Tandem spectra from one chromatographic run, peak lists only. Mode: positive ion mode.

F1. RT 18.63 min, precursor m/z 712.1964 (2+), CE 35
342.851 = 5
370.111 = 6
477.285 = 2
541.009 = 100
549.899 = 3
585.570 = 3
592.158 = 3
619.314 = 2
651.441 = 4
737.177 = 8
739.077 = 29

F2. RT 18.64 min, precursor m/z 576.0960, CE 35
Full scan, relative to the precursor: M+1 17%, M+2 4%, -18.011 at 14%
294.115 = 8
295.115 = 10
324.114 = 7
361.066 = 9
396.047 = 71
397.035 = 84
414.020 = 31
415.096 = 7
456.130 = 80
457.067 = 39
478.432 = 6
486.147 = 100
487.118 = 78
488.717 = 6
498.799 = 7
541.286 = 10
557.966 = 45
559.101 = 32

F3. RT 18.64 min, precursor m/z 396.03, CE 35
234.031 = 20
276.071 = 68
276.997 = 5
289.962 = 4
294.114 = 8
304.025 = 3
306.096 = 88
308.046 = 11
311.775 = 4
329.972 = 4
336.007 = 43
337.084 = 4
348.035 = 6
352.051 = 3
359.838 = 23
366.034 = 13
377.400 = 20
378.022 = 100

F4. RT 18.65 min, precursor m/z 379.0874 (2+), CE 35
235.043 = 6
258.959 = 4
271.132 = 6
280.178 = 12
289.088 = 100
306.924 = 10
319.129 = 13
324.481 = 3
332.215 = 4
333.023 = 15
343.339 = 5
346.550 = 5
351.138 = 5
360.316 = 11
361.146 = 31
414.776 = 10
445.239 = 7
450.188 = 13

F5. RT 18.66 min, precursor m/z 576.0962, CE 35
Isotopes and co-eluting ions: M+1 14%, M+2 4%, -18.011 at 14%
242.196 = 9
294.051 = 22
323.894 = 5
378.199 = 5
395.028 = 5
396.053 = 40
414.022 = 12
427.270 = 4
438.989 = 4
443.147 = 10
456.263 = 100
486.094 = 88
487.752 = 6
516.174 = 14
528.095 = 13
539.725 = 18
546.078 = 12
558.076 = 37

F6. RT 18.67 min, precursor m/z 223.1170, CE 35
96.939 = 6
139.062 = 4
158.965 = 2
161.028 = 2
162.938 = 48
169.071 = 4
176.962 = 58
186.931 = 24
195.174 = 3
202.218 = 3
204.914 = 100
205.875 = 3
207.022 = 8

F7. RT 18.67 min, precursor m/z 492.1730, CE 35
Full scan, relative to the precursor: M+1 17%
149.915 = 100
162.938 = 4
324.312 = 4
325.002 = 14
329.841 = 12
343.042 = 13
401.957 = 3
420.376 = 3
428.128 = 2
437.534 = 13
442.108 = 3
444.363 = 2
447.544 = 8
455.967 = 6
473.462 = 15
474.227 = 25
475.351 = 2
482.957 = 4

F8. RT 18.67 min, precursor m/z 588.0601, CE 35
334.978 = 3
341.122 = 2
364.229 = 3
382.097 = 14
395.485 = 4
396.124 = 3
398.078 = 4
407.289 = 4
408.185 = 9
425.142 = 7
425.991 = 20
497.839 = 3
544.152 = 100
551.144 = 6
568.980 = 11
569.590 = 2
570.378 = 3
578.453 = 3

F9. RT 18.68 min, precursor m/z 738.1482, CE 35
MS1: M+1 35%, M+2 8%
336.940 = 14
366.708 = 14
397.032 = 100
433.907 = 62
457.366 = 35
510.877 = 13
516.854 = 38
519.051 = 19
541.039 = 14
575.789 = 20
576.932 = 73
590.186 = 5
619.197 = 29
630.882 = 58
642.971 = 55
680.813 = 13
720.519 = 39
730.978 = 51

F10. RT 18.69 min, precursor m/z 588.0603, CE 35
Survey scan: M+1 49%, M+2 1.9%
336.000 = 2
341.091 = 9
353.160 = 3
363.931 = 3
382.084 = 14
389.126 = 2
394.987 = 4
397.857 = 4
407.257 = 6
408.059 = 4
425.214 = 14
426.037 = 21
544.133 = 100
551.095 = 9
552.176 = 3
560.596 = 2
569.266 = 20
570.149 = 7

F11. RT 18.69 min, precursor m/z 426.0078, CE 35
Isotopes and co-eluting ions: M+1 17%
334.830 = 2
336.046 = 11
371.762 = 2
382.105 = 100
385.243 = 2
389.181 = 8
400.281 = 2
404.673 = 5
407.202 = 26
408.183 = 10
412.095 = 13
413.714 = 6

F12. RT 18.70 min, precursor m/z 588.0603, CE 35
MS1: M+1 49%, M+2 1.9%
276.998 = 23
306.951 = 17
319.140 = 6
331.001 = 5
336.925 = 24
367.029 = 25
379.151 = 5
382.124 = 6
390.955 = 15
396.931 = 54
409.009 = 62
426.137 = 11
427.018 = 100
469.055 = 5
544.102 = 26
545.129 = 14
570.216 = 9
571.107 = 15

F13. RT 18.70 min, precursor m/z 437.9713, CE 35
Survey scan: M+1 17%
393.995 = 100
419.100 = 2

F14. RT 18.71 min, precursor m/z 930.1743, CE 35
309.771 = 14
588.980 = 20
628.512 = 31
640.554 = 44
739.021 = 100
739.794 = 84
822.227 = 85
833.723 = 49
872.606 = 27
912.570 = 92

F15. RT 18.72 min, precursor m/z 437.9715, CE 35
275.101 = 2
393.982 = 100
419.051 = 2
420.071 = 3

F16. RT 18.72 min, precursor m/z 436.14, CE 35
226.070 = 28
237.984 = 18
256.059 = 20
274.088 = 95
380.358 = 4
382.361 = 5
385.886 = 6
386.823 = 8
392.047 = 51
400.042 = 9
403.394 = 100
411.403 = 6
417.315 = 24
418.197 = 25
423.223 = 4
424.122 = 4
426.510 = 24
427.517 = 6

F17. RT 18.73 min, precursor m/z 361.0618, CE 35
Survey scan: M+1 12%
169.032 = 40
228.173 = 14
246.173 = 7
270.249 = 6
279.740 = 13
286.893 = 6
289.175 = 6
297.300 = 11
324.311 = 23
332.198 = 6
339.309 = 9
342.255 = 70
343.145 = 100
344.278 = 10
345.150 = 10
351.015 = 10
351.901 = 29
354.411 = 41

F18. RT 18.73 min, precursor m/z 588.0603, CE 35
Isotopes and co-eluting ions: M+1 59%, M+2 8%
341.205 = 43
353.416 = 11
371.253 = 10
382.207 = 11
396.064 = 15
425.943 = 23
476.098 = 12
520.050 = 13
525.820 = 14
529.274 = 18
533.755 = 26
538.813 = 11
544.076 = 93
551.211 = 91
569.245 = 100
570.211 = 32
573.854 = 23
578.428 = 72

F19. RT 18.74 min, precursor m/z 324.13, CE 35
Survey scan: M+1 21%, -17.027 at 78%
212.103 = 3
268.153 = 100
306.126 = 4

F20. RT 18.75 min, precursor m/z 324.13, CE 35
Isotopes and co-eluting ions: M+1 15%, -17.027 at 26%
212.167 = 3
268.207 = 100

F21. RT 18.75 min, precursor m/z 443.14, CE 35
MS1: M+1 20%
338.769 = 6
376.735 = 9
382.737 = 50
383.474 = 3
386.866 = 3
409.104 = 6
414.691 = 2
418.469 = 2
419.115 = 3
424.824 = 42
430.742 = 100
431.427 = 16
433.768 = 13
434.438 = 10

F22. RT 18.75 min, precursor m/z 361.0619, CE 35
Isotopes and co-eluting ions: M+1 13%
168.938 = 11
241.248 = 17
270.163 = 10
283.297 = 15
295.069 = 10
299.156 = 10
314.357 = 20
316.293 = 9
324.165 = 19
325.254 = 25
331.321 = 19
339.329 = 15
342.223 = 100
343.188 = 82
344.243 = 11
349.002 = 19
352.241 = 22
353.089 = 11

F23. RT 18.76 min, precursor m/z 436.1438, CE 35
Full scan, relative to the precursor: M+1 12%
274.092 = 5
292.213 = 3
311.792 = 13
327.931 = 3
372.248 = 3
386.666 = 3
390.344 = 3
392.010 = 2
393.225 = 6
399.148 = 5
403.384 = 100
408.307 = 3
414.948 = 3
417.150 = 12
418.362 = 22
419.928 = 8
423.481 = 11
426.325 = 13

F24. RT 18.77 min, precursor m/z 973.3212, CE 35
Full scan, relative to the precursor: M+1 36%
325.123 = 100
487.387 = 27
648.753 = 28
649.567 = 15
667.287 = 13
703.624 = 11
722.581 = 23
756.424 = 11
757.446 = 54
867.777 = 25
892.076 = 6
954.286 = 86
955.274 = 47

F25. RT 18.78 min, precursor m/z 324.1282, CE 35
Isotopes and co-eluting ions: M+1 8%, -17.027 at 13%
127.029 = 6
187.106 = 3
212.086 = 4
268.145 = 100
270.910 = 4
287.114 = 3
288.115 = 12
288.883 = 18
305.962 = 8
306.807 = 27
315.233 = 4

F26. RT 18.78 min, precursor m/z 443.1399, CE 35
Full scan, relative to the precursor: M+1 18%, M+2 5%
127.025 = 3
136.998 = 18
288.785 = 7
298.932 = 12
360.943 = 11
370.740 = 13
376.737 = 5
382.943 = 42
388.479 = 7
389.305 = 12
398.225 = 7
409.210 = 6
415.030 = 5
422.333 = 3
425.206 = 28
429.723 = 24
430.888 = 100
434.144 = 36

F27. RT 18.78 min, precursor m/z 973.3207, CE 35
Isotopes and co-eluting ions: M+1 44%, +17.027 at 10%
324.868 = 55
447.103 = 6
486.713 = 100
617.370 = 12
631.187 = 9
648.275 = 14
649.714 = 5
699.333 = 6
726.390 = 49
739.216 = 7
756.148 = 49
757.453 = 19
810.903 = 21
885.345 = 29
892.065 = 14
954.170 = 39
955.518 = 36

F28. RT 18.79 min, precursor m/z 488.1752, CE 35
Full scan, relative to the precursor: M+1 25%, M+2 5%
147.012 = 4
164.993 = 16
182.004 = 100
469.437 = 2
470.279 = 4

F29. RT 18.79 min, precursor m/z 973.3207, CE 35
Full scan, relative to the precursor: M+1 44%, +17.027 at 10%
288.833 = 25
325.087 = 56
326.029 = 27
486.744 = 100
629.224 = 22
649.263 = 32
721.347 = 22
727.636 = 11
757.455 = 19
889.570 = 12
924.726 = 5
955.515 = 37

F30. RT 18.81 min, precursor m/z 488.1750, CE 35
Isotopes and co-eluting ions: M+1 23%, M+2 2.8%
165.001 = 15
182.092 = 100
470.055 = 3

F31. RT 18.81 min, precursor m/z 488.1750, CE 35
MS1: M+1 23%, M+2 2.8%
146.943 = 3
165.028 = 14
166.009 = 5
182.041 = 100
183.103 = 43
335.998 = 3
470.271 = 4
471.309 = 7

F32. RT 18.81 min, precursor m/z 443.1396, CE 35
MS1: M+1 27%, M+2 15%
338.695 = 5
360.730 = 8
370.678 = 11
376.698 = 10
380.881 = 3
382.763 = 22
388.663 = 10
397.191 = 2
410.794 = 3
411.665 = 3
414.674 = 4
424.755 = 35
426.243 = 3
430.695 = 100
431.426 = 3
433.728 = 10
434.365 = 5
436.793 = 4

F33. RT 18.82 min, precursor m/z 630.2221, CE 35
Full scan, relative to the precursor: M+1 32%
315.176 = 8
323.820 = 9
448.830 = 13
452.511 = 5
461.985 = 10
465.249 = 8
468.430 = 10
483.409 = 15
484.226 = 15
501.209 = 6
528.520 = 8
541.548 = 6
569.960 = 6
580.242 = 23
596.251 = 9
611.931 = 100
616.310 = 6
618.060 = 14

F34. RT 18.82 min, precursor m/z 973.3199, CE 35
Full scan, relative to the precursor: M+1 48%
487.337 = 19
604.986 = 25
618.629 = 100
648.534 = 60
649.183 = 42
705.382 = 31
726.503 = 39
756.644 = 82
757.789 = 75
811.359 = 23
926.929 = 16
937.139 = 39
954.602 = 23

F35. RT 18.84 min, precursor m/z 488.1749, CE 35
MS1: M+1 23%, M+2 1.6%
146.985 = 3
165.019 = 15
182.074 = 100
470.027 = 3

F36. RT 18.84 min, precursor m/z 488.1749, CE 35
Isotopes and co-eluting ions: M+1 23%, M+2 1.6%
148.061 = 2
164.940 = 17
166.041 = 5
181.989 = 100
183.025 = 46
471.102 = 4

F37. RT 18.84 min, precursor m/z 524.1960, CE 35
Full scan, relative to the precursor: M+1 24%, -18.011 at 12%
165.023 = 14
182.094 = 100
324.834 = 6
343.010 = 6
344.010 = 3
352.304 = 3
362.047 = 3
409.733 = 2
442.292 = 3
452.396 = 5
487.129 = 2
506.087 = 5
512.484 = 5

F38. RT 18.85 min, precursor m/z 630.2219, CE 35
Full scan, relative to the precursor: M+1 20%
369.101 = 11
414.460 = 12
431.305 = 13
442.504 = 14
468.460 = 11
483.296 = 11
484.345 = 22
510.792 = 12
521.996 = 20
539.539 = 15
564.007 = 20
576.438 = 13
584.129 = 15
593.416 = 27
594.186 = 38
611.569 = 100
612.370 = 58
613.355 = 30

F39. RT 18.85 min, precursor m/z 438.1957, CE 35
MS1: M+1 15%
126.960 = 40
131.973 = 80
162.985 = 7
243.239 = 6
276.190 = 10
288.224 = 15
288.976 = 13
381.293 = 9
394.036 = 100
401.443 = 5
402.080 = 7
419.409 = 4
420.142 = 36
421.740 = 7
423.290 = 5
425.382 = 12
427.367 = 16
429.288 = 7

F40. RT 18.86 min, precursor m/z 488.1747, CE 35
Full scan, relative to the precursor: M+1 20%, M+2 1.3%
146.890 = 3
164.965 = 14
166.076 = 5
181.977 = 100
183.088 = 32
470.118 = 4
471.012 = 3

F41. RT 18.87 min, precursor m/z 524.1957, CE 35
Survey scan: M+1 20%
162.878 = 2
165.044 = 16
182.032 = 100
325.017 = 6
343.072 = 6
344.141 = 4
361.361 = 2
506.383 = 2
514.625 = 3

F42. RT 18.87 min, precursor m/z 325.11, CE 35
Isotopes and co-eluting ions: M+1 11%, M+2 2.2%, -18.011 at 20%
127.034 = 4
134.838 = 2
144.894 = 5
162.924 = 8
212.076 = 2
229.076 = 5
240.904 = 4
246.922 = 3
253.058 = 3
258.845 = 10
268.162 = 100
269.149 = 22
270.972 = 13
288.855 = 57
289.752 = 4
307.095 = 19
307.985 = 2

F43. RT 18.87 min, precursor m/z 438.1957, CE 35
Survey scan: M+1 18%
127.004 = 23
132.025 = 100
145.005 = 5
162.924 = 7
270.947 = 5
276.116 = 4
293.964 = 4
392.180 = 4
394.072 = 31
402.125 = 3
403.317 = 3
405.408 = 3
419.737 = 11
420.355 = 9
426.088 = 4
427.080 = 7

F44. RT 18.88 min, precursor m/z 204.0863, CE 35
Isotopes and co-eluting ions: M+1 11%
59.938 = 3
83.976 = 6
84.910 = 4
95.954 = 13
96.974 = 6
113.993 = 62
125.945 = 45
126.972 = 8
138.002 = 26
144.004 = 51
144.917 = 23
150.082 = 11
155.961 = 22
162.045 = 7
167.924 = 100
173.943 = 3
186.082 = 80
187.055 = 8

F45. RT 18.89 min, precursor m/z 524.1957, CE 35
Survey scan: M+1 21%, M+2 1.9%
165.005 = 15
182.074 = 100
325.002 = 9
343.008 = 4
344.102 = 2
361.896 = 3
506.360 = 3

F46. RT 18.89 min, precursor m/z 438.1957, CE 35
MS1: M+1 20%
126.999 = 35
131.942 = 100
145.009 = 6
162.822 = 4
271.044 = 5
294.218 = 5
306.880 = 11
393.867 = 12
419.933 = 24
425.314 = 5
428.431 = 3

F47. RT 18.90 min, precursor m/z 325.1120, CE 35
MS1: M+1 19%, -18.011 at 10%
126.977 = 3
144.983 = 4
162.876 = 6
212.100 = 3
229.032 = 3
246.897 = 3
258.766 = 8
268.126 = 100
269.212 = 23
271.010 = 8
288.852 = 47
306.986 = 16
307.915 = 3

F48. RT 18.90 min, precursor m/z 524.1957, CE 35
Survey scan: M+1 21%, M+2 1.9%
163.028 = 4
165.034 = 15
181.986 = 100
183.127 = 17
325.100 = 9
344.116 = 3
361.823 = 6
435.208 = 3
446.984 = 3
452.417 = 5
464.487 = 5
470.380 = 2
488.104 = 3
496.919 = 9
506.257 = 11
507.014 = 12
512.577 = 21
515.537 = 9

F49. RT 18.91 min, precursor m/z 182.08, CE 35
136.078 = 20
164.972 = 100

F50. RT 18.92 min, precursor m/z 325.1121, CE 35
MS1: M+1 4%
162.950 = 4
212.203 = 2
246.935 = 2
259.068 = 3
268.136 = 100
269.190 = 20
270.905 = 7
288.248 = 4
288.939 = 24
307.056 = 10

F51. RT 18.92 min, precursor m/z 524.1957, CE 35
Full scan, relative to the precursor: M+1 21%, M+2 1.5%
162.960 = 3
165.027 = 12
182.012 = 100
183.113 = 12
324.980 = 8
342.917 = 7
344.059 = 3
362.106 = 3
452.500 = 7
486.766 = 2
496.971 = 4
506.037 = 8
507.215 = 6
512.489 = 9

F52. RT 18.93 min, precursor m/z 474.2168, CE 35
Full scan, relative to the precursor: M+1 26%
144.932 = 6
162.863 = 39
182.022 = 7
258.881 = 12
270.960 = 14
288.869 = 15
293.875 = 33
306.920 = 13
311.832 = 43
324.314 = 18
325.017 = 100
342.957 = 84
365.752 = 5
431.868 = 6
441.680 = 9
455.703 = 17
456.322 = 31
464.135 = 20

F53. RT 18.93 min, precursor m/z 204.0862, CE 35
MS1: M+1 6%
83.999 = 4
84.925 = 3
95.975 = 14
110.037 = 2
114.013 = 54
125.920 = 37
127.027 = 6
138.056 = 23
143.939 = 51
144.942 = 17
149.984 = 6
156.028 = 20
162.105 = 5
167.903 = 100
174.015 = 2
186.052 = 57
187.098 = 8

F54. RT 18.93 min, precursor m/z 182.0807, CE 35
135.967 = 19
164.981 = 100

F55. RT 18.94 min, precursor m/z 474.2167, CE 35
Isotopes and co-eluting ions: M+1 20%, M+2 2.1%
162.944 = 22
180.961 = 2
271.012 = 3
288.864 = 10
293.856 = 31
306.783 = 11
311.741 = 36
324.218 = 5
324.922 = 100
342.214 = 10
342.989 = 57
392.660 = 3
426.795 = 3
455.400 = 6
456.165 = 20
461.702 = 3
464.463 = 3
465.309 = 6

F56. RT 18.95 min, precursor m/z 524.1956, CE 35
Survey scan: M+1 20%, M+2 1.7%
165.015 = 14
165.880 = 3
182.023 = 100
183.061 = 15
324.877 = 10
326.101 = 2
342.923 = 9
343.922 = 5
361.756 = 3
397.276 = 2
452.659 = 6
491.053 = 5
496.457 = 2
506.464 = 11
507.352 = 4
512.265 = 10
512.980 = 3
518.490 = 4

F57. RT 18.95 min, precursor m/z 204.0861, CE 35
83.879 = 7
95.926 = 14
96.920 = 3
113.955 = 61
125.920 = 40
126.980 = 11
138.003 = 21
143.925 = 51
144.997 = 19
150.047 = 9
155.973 = 21
162.034 = 4
162.858 = 3
167.951 = 100
185.925 = 55
187.029 = 14

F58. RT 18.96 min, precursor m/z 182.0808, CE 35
135.958 = 18
164.932 = 100

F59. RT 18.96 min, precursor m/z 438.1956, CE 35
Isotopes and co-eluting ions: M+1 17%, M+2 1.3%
126.862 = 33
127.949 = 3
132.022 = 100
133.046 = 13
163.079 = 4
235.135 = 3
270.987 = 5
286.917 = 6
290.191 = 4
380.989 = 4
385.276 = 5
403.271 = 3
418.031 = 11
418.722 = 6
419.999 = 24
421.168 = 48
425.425 = 35
429.998 = 46

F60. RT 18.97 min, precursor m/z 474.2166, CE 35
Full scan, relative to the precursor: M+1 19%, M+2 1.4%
144.934 = 4
162.902 = 39
180.842 = 5
258.883 = 3
270.993 = 3
289.075 = 13
293.926 = 28
307.355 = 4
311.867 = 38
324.336 = 16
324.990 = 100
342.260 = 8
342.931 = 57
412.233 = 3
438.222 = 3
441.820 = 3
456.157 = 14
464.137 = 3

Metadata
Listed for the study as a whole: food metagenome, blank sample
Instrument: LTQ-FT (Thermo Fisher Scientific)
Sample: food: Lactic acid bacteria beverages; organism: food metagenome
Dataset: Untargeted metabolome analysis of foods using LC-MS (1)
